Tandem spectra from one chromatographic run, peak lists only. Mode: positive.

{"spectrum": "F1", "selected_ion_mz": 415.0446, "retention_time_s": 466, "peak_list": {"105.0329": 29, "149.0593": 100, "150.0653": 8, "150.9846": 21, "168.9948": 4, "175.0040": 4, "177.0008": 5, "194.9726": 5, "195.0101": 12, "212.9827": 12, "215.0185": 4, "220.9949": 6, "230.9959": 6, "238.9985": 18, "257.0080": 5, "265.0149": 6, "283.0255": 25, "329.1733": 8, "330.1727": 5, "343.0290": 4, "413.2321": 9, "413.2861": 6}}

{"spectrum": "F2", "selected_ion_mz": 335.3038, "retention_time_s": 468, "peak_list": {"82.0524": 1, "105.0338": 4, "125.0711": 1, "137.0710": 1, "149.0594": 4, "150.0624": 4, "150.9825": 1, "197.0139": 1, "333.1501": 1, "335.3047": 100}}

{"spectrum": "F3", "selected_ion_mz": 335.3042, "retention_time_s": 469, "peak_list": {"82.0519": 1, "83.0611": 1, "95.0826": 1, "105.0333": 3, "106.0337": 1, "125.0704": 1, "149.0571": 3, "150.0620": 2, "150.9817": 1, "178.9999": 1, "215.0200": 1, "333.1488": 1, "333.3353": 2, "335.3046": 100}}

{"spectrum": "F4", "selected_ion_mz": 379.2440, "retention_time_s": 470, "peak_list": {"105.0331": 7, "133.9699": 10, "149.0599": 4, "150.0647": 3, "253.0145": 3, "267.1182": 10, "283.0211": 3, "379.2446": 100}}

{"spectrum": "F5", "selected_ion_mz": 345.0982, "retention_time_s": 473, "peak_list": {"105.0335": 100, "106.0375": 8, "109.1008": 5, "149.0625": 10, "150.0627": 4, "163.0745": 97, "164.0784": 7, "283.0241": 4}}

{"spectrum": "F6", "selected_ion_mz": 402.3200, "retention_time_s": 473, "peak_list": {"81.0715": 4, "90.9477": 5, "101.0598": 21, "105.0338": 42, "109.1009": 66, "110.1018": 5, "111.0433": 15, "113.9625": 6, "115.9584": 27, "127.1114": 100, "128.1136": 8, "129.0546": 15, "133.9687": 36, "147.0650": 5, "149.0230": 23, "149.0589": 78, "150.0623": 7, "151.9838": 7, "215.0200": 5, "243.9373": 4, "245.9386": 5, "247.9322": 8, "265.0196": 5, "283.0278": 7, "373.9649": 6, "393.9713": 6, "399.2840": 4}}

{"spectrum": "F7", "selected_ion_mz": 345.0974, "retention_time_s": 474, "peak_list": {"105.0330": 86, "106.0359": 10, "149.0559": 10, "163.0751": 100, "164.0785": 17, "169.0303": 6, "185.0251": 4, "283.0276": 4}}

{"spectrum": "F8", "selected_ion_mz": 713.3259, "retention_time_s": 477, "peak_list": {"89.0578": 4, "133.0856": 4, "177.1096": 2, "282.2749": 2, "287.0872": 11, "306.2788": 4, "313.2712": 2, "337.1049": 42, "338.1082": 10, "399.0745": 4, "399.2135": 100, "400.2165": 24, "401.2169": 4}}

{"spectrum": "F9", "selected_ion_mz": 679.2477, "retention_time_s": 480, "peak_list": {"149.0590": 2, "337.1026": 45, "338.1076": 9, "365.1346": 100, "366.1390": 19, "367.1389": 3, "677.4783": 28}}

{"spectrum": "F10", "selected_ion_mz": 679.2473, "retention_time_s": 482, "peak_list": {"80.0574": 2, "102.0694": 2, "127.1108": 8, "133.0867": 5, "144.0794": 3, "149.0591": 4, "177.1112": 3, "283.2712": 2, "337.1008": 36, "338.1046": 8, "365.1347": 100, "366.1372": 19, "407.2752": 7, "677.3464": 3, "677.3765": 4, "677.4770": 71}}

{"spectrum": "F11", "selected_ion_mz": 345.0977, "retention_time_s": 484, "peak_list": {"77.0393": 4, "105.0333": 100, "106.0368": 7, "149.0623": 3, "163.0750": 86, "164.0786": 12, "210.9737": 4, "212.9864": 4, "215.0201": 6, "265.0066": 5}}

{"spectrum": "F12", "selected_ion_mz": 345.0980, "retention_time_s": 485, "peak_list": {"105.0329": 100, "106.0367": 14, "163.0749": 100, "164.0768": 11, "210.9673": 5, "212.9843": 5, "228.9799": 5, "342.2809": 4}}

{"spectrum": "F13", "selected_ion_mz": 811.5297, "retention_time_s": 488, "peak_list": {"189.0160": 2, "301.1400": 17, "302.1436": 3, "407.2755": 43, "408.2780": 11, "427.2438": 100, "428.2472": 25, "429.2501": 4}}

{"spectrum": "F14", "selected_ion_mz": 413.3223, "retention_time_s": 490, "peak_list": {"105.0336": 11, "127.1119": 3, "149.0604": 23, "150.0620": 3, "150.9834": 3, "156.9943": 2, "168.9937": 2, "177.0011": 2, "187.0399": 3, "195.0109": 2, "202.9898": 3, "212.9833": 4, "239.0008": 4, "271.1026": 7, "273.1010": 2, "279.0677": 4, "283.0274": 11, "283.0962": 3, "297.0770": 9, "298.0773": 2, "315.0877": 11, "316.0911": 3, "327.0881": 13, "328.0891": 3, "345.1006": 6, "347.0459": 2, "410.2881": 3, "413.3226": 100}}

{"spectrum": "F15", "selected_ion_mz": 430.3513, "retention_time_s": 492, "peak_list": {"105.0329": 17, "149.0582": 5, "163.0726": 5, "167.1045": 27, "169.1186": 6, "171.0063": 12, "189.0153": 31, "190.0211": 6, "253.0207": 6, "299.1300": 4, "301.1405": 32, "302.1450": 6, "311.0555": 3, "311.2924": 15, "312.3004": 5, "315.1186": 66, "316.1231": 53, "317.1338": 59, "318.1389": 10, "427.1831": 3, "427.2432": 81, "428.1906": 3, "428.2487": 100, "428.3746": 3}}

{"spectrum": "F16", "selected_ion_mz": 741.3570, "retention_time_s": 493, "peak_list": {"301.1399": 2, "315.1199": 7, "317.1338": 2, "337.1043": 33, "338.1073": 7, "427.2441": 100, "428.2473": 29, "429.2586": 39, "430.2618": 9}}

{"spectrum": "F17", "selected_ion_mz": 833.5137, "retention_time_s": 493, "peak_list": {"315.1178": 5, "427.2438": 100, "428.2473": 27, "429.2585": 33, "430.2629": 8}}

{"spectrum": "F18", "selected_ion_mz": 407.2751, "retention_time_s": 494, "peak_list": {"105.0335": 13, "127.1108": 4, "149.0228": 100, "149.0590": 37, "150.0262": 9, "150.0635": 4, "150.9827": 3, "212.9819": 3, "238.9999": 2, "281.1709": 9, "283.0270": 3, "295.1500": 6, "407.2754": 67}}

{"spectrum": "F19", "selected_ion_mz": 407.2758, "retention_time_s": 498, "peak_list": {"105.0333": 40, "127.1099": 3, "147.1190": 4, "149.0234": 35, "149.0590": 100, "150.0643": 12, "150.9857": 3, "195.0085": 3, "212.9847": 7, "238.9976": 4, "265.0132": 3, "281.1723": 21, "283.0258": 12, "284.0284": 5, "295.1524": 9, "407.2755": 81}}

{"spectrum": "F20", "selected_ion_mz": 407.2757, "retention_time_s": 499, "peak_list": {"105.0329": 43, "149.0208": 8, "149.0592": 100, "150.0278": 4, "150.0625": 13, "150.9833": 7, "173.9843": 3, "185.1155": 4, "195.0087": 5, "212.9840": 4, "215.9952": 3, "239.0055": 5, "281.1713": 10, "283.0213": 8, "295.1485": 8, "407.2751": 92}}

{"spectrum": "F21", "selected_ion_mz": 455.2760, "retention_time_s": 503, "peak_list": {"149.0586": 18, "167.1067": 7, "189.0159": 5, "315.1187": 7, "329.1367": 5, "329.1744": 6, "348.1882": 5, "366.1987": 5, "453.3338": 5, "455.2764": 100}}

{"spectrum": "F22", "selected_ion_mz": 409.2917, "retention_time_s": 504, "peak_list": {"105.0332": 3, "143.0803": 2, "149.0251": 2, "149.0592": 9, "150.0645": 2, "150.9835": 1, "185.0468": 2, "281.1708": 4, "295.1498": 2, "297.1663": 13, "327.1579": 2, "407.2755": 26, "409.2928": 100}}

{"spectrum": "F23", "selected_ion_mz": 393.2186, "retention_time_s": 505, "peak_list": {"116.9697": 8, "131.0002": 8, "157.0157": 11, "159.0009": 7, "165.0375": 11, "173.0099": 14, "174.9887": 16, "177.0101": 9, "187.0040": 7, "189.0049": 18, "193.0658": 8, "199.0269": 8, "203.0205": 8, "271.1001": 11, "307.1376": 24, "309.1478": 23, "311.1661": 23, "325.1469": 28, "327.1601": 88, "328.1646": 15, "329.1764": 67, "330.1812": 9, "347.1867": 100, "348.1900": 20, "349.1915": 10, "365.1986": 38, "366.2028": 8, "391.2047": 11}}

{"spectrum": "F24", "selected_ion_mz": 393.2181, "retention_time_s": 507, "peak_list": {"116.9743": 14, "145.0144": 6, "157.0213": 8, "173.0117": 7, "174.9917": 18, "176.9848": 6, "177.0087": 12, "179.0095": 6, "185.0120": 6, "189.0048": 24, "203.0184": 13, "229.0524": 8, "271.0974": 8, "285.1118": 10, "307.1327": 21, "309.1503": 19, "311.1653": 23, "325.1457": 18, "326.1509": 6, "327.1615": 68, "328.1671": 10, "329.1764": 56, "330.1787": 20, "347.1879": 100, "348.1920": 14, "349.1892": 8, "365.1977": 44, "366.1987": 6}}

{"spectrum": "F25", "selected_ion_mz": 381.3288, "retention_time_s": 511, "peak_list": {"111.0368": 5, "113.0159": 3, "127.0307": 3, "129.0474": 32, "130.0465": 2, "131.0266": 4, "145.0426": 16, "146.0434": 2, "147.0387": 1, "167.0631": 1, "194.9928": 1, "211.0238": 1, "213.0094": 2, "227.0216": 1, "229.0000": 1, "338.3449": 1, "340.3563": 1, "347.2866": 4, "348.2902": 1, "363.2186": 1, "363.3187": 15, "364.3223": 4, "365.2964": 4, "366.2964": 1, "381.3279": 100}}

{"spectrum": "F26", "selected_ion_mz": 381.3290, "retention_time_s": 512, "peak_list": {"111.0369": 6, "112.0348": 1, "113.0169": 4, "127.0320": 3, "129.0477": 39, "130.0486": 3, "131.0280": 6, "145.0428": 19, "146.0459": 2, "147.0379": 2, "194.9984": 1, "197.0104": 2, "211.0273": 3, "213.0052": 2, "227.0210": 5, "229.0026": 2, "247.0121": 1, "340.3634": 1, "345.2694": 1, "347.2861": 4, "348.2881": 1, "363.2257": 1, "363.3180": 13, "364.3229": 4, "365.3015": 6, "366.3037": 2, "381.3291": 100}}

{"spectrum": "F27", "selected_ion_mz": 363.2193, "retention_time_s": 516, "peak_list": {"179.0006": 19, "180.0011": 3, "193.0165": 20, "194.0175": 3, "194.9958": 28, "195.9951": 5, "197.0109": 55, "198.0112": 8, "199.0086": 5, "209.0112": 22, "210.0119": 3, "210.9915": 15, "211.0268": 100, "212.0271": 18, "213.0064": 56, "214.0065": 9, "215.0034": 4, "215.0197": 4, "227.0212": 90, "228.0214": 17, "229.0015": 56, "230.0006": 8, "231.0143": 10, "245.0344": 4, "247.0114": 22, "248.0117": 4, "281.1065": 5, "363.2188": 9}}

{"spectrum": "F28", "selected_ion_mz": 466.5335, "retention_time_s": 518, "peak_list": {"123.1161": 2, "166.0504": 3, "185.1174": 4, "194.0450": 11, "222.0389": 62, "223.0417": 6, "329.1717": 3, "334.1639": 24, "335.1682": 4, "336.1761": 4, "337.1004": 3, "463.3385": 2, "464.3311": 3, "466.5332": 100}}

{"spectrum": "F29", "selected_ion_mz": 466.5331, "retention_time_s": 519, "peak_list": {"149.0252": 2, "185.1157": 2, "194.0454": 4, "222.0392": 32, "223.0400": 2, "329.1702": 2, "334.1646": 11, "337.1031": 3, "463.3390": 3, "464.3326": 4, "466.5329": 100}}

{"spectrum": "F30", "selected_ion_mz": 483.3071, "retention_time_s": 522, "peak_list": {"105.0344": 5, "195.1353": 13, "329.1715": 5, "343.1529": 11, "344.1582": 4, "425.1894": 4, "480.5535": 11, "481.2594": 19, "481.3543": 4, "483.3062": 100}}

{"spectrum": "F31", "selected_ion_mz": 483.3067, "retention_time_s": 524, "peak_list": {"171.0069": 4, "195.1341": 11, "329.1748": 5, "343.1506": 8, "344.1507": 3, "480.5450": 5, "481.2566": 18, "481.3658": 3, "483.3065": 100}}

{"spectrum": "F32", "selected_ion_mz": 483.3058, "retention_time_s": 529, "peak_list": {"105.0311": 4, "133.9324": 4, "163.0739": 3, "171.0118": 4, "195.1388": 3, "329.1697": 12, "330.1800": 3, "343.1552": 6, "344.1494": 3, "480.5581": 4, "481.2591": 9, "481.5569": 6, "483.3088": 100}}

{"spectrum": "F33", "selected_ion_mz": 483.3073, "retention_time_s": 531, "peak_list": {"131.9312": 6, "133.9234": 3, "149.9380": 3, "151.9377": 5, "155.1409": 3, "163.0752": 3, "189.0135": 5, "195.1332": 7, "329.1718": 13, "330.1739": 3, "343.1507": 6, "480.5493": 5, "481.2054": 3, "481.2599": 9, "481.3539": 3, "481.5527": 5, "483.3074": 100}}

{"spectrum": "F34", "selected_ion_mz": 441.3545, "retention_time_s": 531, "peak_list": {"105.0322": 6, "438.5011": 16, "439.3370": 6, "439.5030": 10, "441.3539": 100}}

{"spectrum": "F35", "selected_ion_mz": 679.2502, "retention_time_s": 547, "peak_list": {"337.1038": 53, "338.1058": 10, "365.1348": 100, "366.1380": 22}}

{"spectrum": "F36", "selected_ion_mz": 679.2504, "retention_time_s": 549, "peak_list": {"337.1033": 45, "338.1068": 11, "365.1352": 100, "366.1388": 21, "367.1381": 3, "677.4198": 7}}

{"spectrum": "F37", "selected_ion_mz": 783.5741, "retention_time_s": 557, "peak_list": {"184.0733": 9, "281.1722": 2, "301.1399": 5, "393.2968": 100, "394.3006": 27, "395.3040": 3, "413.2653": 56, "414.2697": 16}}

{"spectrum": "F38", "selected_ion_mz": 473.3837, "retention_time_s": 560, "peak_list": {"137.0086": 24, "153.0027": 49, "155.0182": 42, "171.0147": 100, "172.0174": 14, "173.0095": 10, "175.0603": 7, "203.0908": 6, "221.1021": 11, "223.1209": 9, "239.1120": 31, "337.1081": 7, "389.2862": 8, "471.3608": 10}}

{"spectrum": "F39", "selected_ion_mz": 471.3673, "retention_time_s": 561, "peak_list": {"95.0825": 3, "121.0133": 7, "134.9912": 3, "137.0076": 23, "138.0070": 4, "139.0256": 3, "151.0245": 3, "153.0038": 43, "154.0036": 3, "155.0196": 35, "156.0204": 5, "169.0333": 5, "171.0138": 100, "172.0143": 16, "173.0108": 8, "189.0252": 4, "221.1034": 7, "223.1147": 7, "239.1137": 45, "240.1109": 5, "405.2838": 4, "453.3558": 3, "468.5369": 9, "469.3860": 4, "471.3678": 29}}

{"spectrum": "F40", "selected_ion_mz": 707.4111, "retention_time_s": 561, "peak_list": {"337.1043": 100, "338.1091": 18, "365.1351": 12, "393.2995": 7}}

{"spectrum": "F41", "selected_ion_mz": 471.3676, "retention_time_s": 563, "peak_list": {"83.0850": 3, "118.9986": 4, "121.0128": 2, "137.0088": 23, "138.0076": 3, "139.0245": 2, "151.0235": 2, "153.0032": 42, "154.0036": 7, "155.0193": 40, "169.0366": 5, "171.0137": 100, "172.0149": 12, "173.0111": 5, "175.0623": 3, "179.0565": 2, "189.0783": 2, "203.0886": 3, "205.0745": 3, "221.1007": 10, "223.1187": 6, "239.1127": 25, "240.1144": 6, "387.2732": 3, "405.2744": 3, "468.5362": 6, "469.3893": 4, "471.3685": 22}}

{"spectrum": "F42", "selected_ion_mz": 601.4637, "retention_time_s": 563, "peak_list": {"133.0838": 1, "207.1086": 2, "233.0756": 1, "263.1626": 1, "393.2963": 1, "599.3110": 1, "599.3744": 1, "599.4490": 2, "601.4633": 100}}

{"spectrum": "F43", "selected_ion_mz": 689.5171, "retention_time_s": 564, "peak_list": {"189.1103": 4, "687.5027": 8, "689.5163": 100}}

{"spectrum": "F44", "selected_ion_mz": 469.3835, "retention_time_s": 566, "peak_list": {"137.0084": 4, "153.0025": 5, "155.0195": 2, "171.0147": 11, "172.0182": 1, "221.1035": 1, "239.1143": 4, "466.4545": 1, "466.5360": 37, "467.5375": 21, "469.3852": 100}}

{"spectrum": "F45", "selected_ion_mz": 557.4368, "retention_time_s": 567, "peak_list": {"185.1152": 19, "186.1164": 2, "281.2662": 3, "337.1060": 3, "393.2994": 17, "394.3017": 2, "555.4227": 3, "557.4366": 100}}

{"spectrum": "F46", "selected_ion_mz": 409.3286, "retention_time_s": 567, "peak_list": {"149.0594": 5, "185.1142": 38, "186.1195": 5, "281.1702": 5, "407.2765": 14, "409.3279": 100}}

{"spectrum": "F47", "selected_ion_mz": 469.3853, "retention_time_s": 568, "peak_list": {"137.0095": 2, "153.0030": 4, "155.0198": 2, "171.0143": 8, "180.9909": 1, "221.1040": 1, "239.1128": 7, "466.4541": 2, "466.5339": 40, "467.3691": 1, "467.5373": 22, "469.3857": 100}}

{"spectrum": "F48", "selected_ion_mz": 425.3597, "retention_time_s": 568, "peak_list": {"152.9926": 2, "162.9807": 5, "180.9894": 14, "198.9997": 2, "242.2819": 2, "425.3576": 100}}

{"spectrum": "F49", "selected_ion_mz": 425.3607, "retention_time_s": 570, "peak_list": {"109.1021": 3, "134.9825": 7, "152.9927": 11, "162.9798": 6, "180.9892": 21, "310.2158": 8, "423.3474": 4, "425.3591": 100}}

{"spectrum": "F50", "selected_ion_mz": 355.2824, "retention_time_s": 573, "peak_list": {"105.0317": 12, "130.1265": 10, "284.2921": 45, "285.0134": 10, "285.3003": 10, "355.2798": 100}}

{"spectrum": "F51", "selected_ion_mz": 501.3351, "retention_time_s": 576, "peak_list": {"197.0085": 4, "198.9898": 2, "213.0064": 7, "229.0009": 2, "247.0112": 2, "267.0956": 4, "281.1094": 3, "337.1048": 7, "339.2277": 100, "340.2303": 25, "341.2285": 8, "342.2280": 2, "399.1941": 6, "400.1956": 3, "415.2258": 8, "416.2301": 3, "469.2684": 2, "483.3258": 7, "484.3333": 3, "485.3089": 6, "486.3076": 2, "499.3565": 3, "501.3369": 40}}

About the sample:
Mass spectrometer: maXis
Method: C18 RP-UPLC maXis Impact positive mode
Run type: blank
Keywords: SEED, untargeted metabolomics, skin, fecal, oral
